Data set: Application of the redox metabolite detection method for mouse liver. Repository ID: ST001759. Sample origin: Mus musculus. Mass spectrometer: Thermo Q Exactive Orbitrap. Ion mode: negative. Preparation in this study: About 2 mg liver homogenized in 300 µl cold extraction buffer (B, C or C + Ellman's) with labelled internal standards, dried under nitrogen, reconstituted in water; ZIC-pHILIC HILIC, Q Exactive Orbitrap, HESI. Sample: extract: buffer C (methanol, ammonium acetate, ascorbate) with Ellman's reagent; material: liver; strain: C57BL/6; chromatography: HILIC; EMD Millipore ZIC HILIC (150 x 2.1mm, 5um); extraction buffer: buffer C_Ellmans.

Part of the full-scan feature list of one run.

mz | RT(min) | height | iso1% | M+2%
152.918 | 11.92 | 4.1e4 | - | -
192.910 | 11.92 | 3.4e4 | - | -
173.082 | 11.92 | 3.0e4 | - | -
339.918 | 11.92 | 2.3e4 | - | -
179.056 | 11.96 | 2.4e4 | - | -
100.986 | 12.00 | 2.1e5 | - | -
80.965 | 12.00 | 1.4e5 | - | -
163.062 | 12.00 | 4.8e4 | - | -
394.992 | 12.00 | 3.3e4 | - | -
442.017 | 12.02 | 3.1e4 | - | -
122.991 | 12.03 | 3.4e5 | - | -
197.912 | 12.03 | 3.6e4 | - | -
113.061 | 12.03 | 3.5e4 | - | -
96.009 | 12.03 | 2.8e4 | - | -
431.030 | 12.03 | 2.5e4 | - | -
460.900 | 12.05 | 2.4e5 | - | -
396.971 | 12.07 | 1.2e5 | - | -
197.959 | 12.07 | 4.6e4 | - | -
198.019 | 12.07 | 4.0e4 | - | -
275.935 | 12.07 | 3.8e4 | - | -
153.092 | 12.07 | 3.7e4 | - | -
161.036 | 12.07 | 2.7e4 | - | -
197.971 | 12.10 | 8.0e4 | - | -
98.490 | 12.10 | 5.4e4 | - | -
168.984 | 12.10 | 5.2e4 | - | -
235.943 | 12.10 | 4.8e4 | - | -
338.989 | 12.10 | 4.3e4 | - | -
156.001 | 12.10 | 3.9e4 | - | -
167.989 | 12.10 | 3.8e4 | - | -
135.945 | 12.10 | 2.8e4 | - | -
152.927 | 12.10 | 2.6e4 | - | -
237.967 | 12.10 | 2.6e4 | - | -
120.972 | 12.10 | 2.6e4 | - | -
123.045 | 12.10 | 2.3e4 | - | -
221.964 | 12.10 | 2.3e4 | - | -
121.030 | 12.14 | 3.4e5 | - | -
198.986 | 12.14 | 3.1e5 | - | -
90.971 | 12.14 | 2.9e5 | - | -
197.973 | 12.14 | 1.4e5 | - | -
107.991 | 12.14 | 1.2e5 | - | -
325.933 | 12.14 | 1.2e5 | - | -
253.944 | 12.14 | 8.8e4 | - | -
136.994 | 12.14 | 8.3e4 | - | -
135.986 | 12.14 | 7.7e4 | - | -
461.904 | 12.14 | 5.5e4 | - | -
227.071 | 12.14 | 5.2e4 | - | -
244.906 | 12.14 | 3.7e4 | - | -
221.182 | 12.14 | 3.4e4 | - | -
440.945 | 12.14 | 2.9e4 | - | -
162.093 | 12.14 | 2.4e4 | - | -
110.991 | 12.18 | 2.4e5 | - | -
259.961 | 12.18 | 1.8e5 | - | -
213.982 | 12.18 | 1.5e5 | - | -
110.025 | 12.18 | 1.4e5 | - | -
288.918 | 12.18 | 1.0e5 | - | -
293.937 | 12.18 | 7.4e4 | - | -
228.205 | 12.18 | 4.6e4 | - | -
339.928 | 12.18 | 3.7e4 | - | -
277.959 | 12.18 | 3.6e4 | - | -
125.097 | 12.18 | 2.9e4 | - | -
462.897 | 12.18 | 2.8e4 | - | -
93.019 | 12.18 | 2.5e4 | - | -
123.986 | 12.18 | 2.4e4 | - | -
197.979 | 12.21 | 3.5e5 | - | -
124.994 | 12.21 | 9.2e4 | - | -
108.992 | 12.21 | 6.1e4 | - | -
418.963 | 12.21 | 4.6e4 | - | -
125.995 | 12.21 | 3.9e4 | - | -
152.997 | 12.21 | 3.9e4 | - | -
462.067 | 12.21 | 3.8e4 | - | -
462.927 | 12.21 | 3.5e4 | - | -
431.898 | 12.21 | 3.4e4 | - | -
194.940 | 12.21 | 3.0e4 | - | -
318.512 | 12.21 | 3.0e4 | - | -
399.902 | 12.21 | 2.6e4 | - | -
298.914 | 12.21 | 2.5e4 | - | -
114.056 | 12.21 | 2.5e4 | - | -
108.046 | 12.21 | 2.4e4 | - | -
604.071 | 12.23 | 5.0e4 | - | -
198.004 | 12.25 | 7.5e4 | - | -
365.926 | 12.25 | 5.8e4 | - | -
141.092 | 12.25 | 4.0e4 | - | -
166.023 | 12.25 | 3.4e4 | - | -
103.040 | 12.25 | 3.4e4 | - | -
293.176 | 12.29 | 1.2e5 | - | -
258.921 | 12.29 | 5.8e4 | - | -
359.909 | 12.29 | 4.9e4 | - | -
152.035 | 12.29 | 3.9e4 | - | -
173.082 | 12.29 | 3.1e4 | - | -
166.958 | 12.29 | 2.9e4 | - | -
220.147 | 12.32 | 4.2e4 | - | -
280.873 | 12.32 | 2.6e4 | - | -
131.071 | 12.36 | 3.0e4 | - | -
165.997 | 12.36 | 2.4e4 | - | -
173.009 | 12.40 | 8.8e4 | - | -
123.009 | 12.40 | 2.7e4 | - | -
224.916 | 12.43 | 4.7e4 | - | -
197.958 | 12.43 | 2.5e4 | - | -
364.991 | 12.47 | 1.7e5 | 17 | 7
351.057 | 12.47 | 1.2e5 | - | -
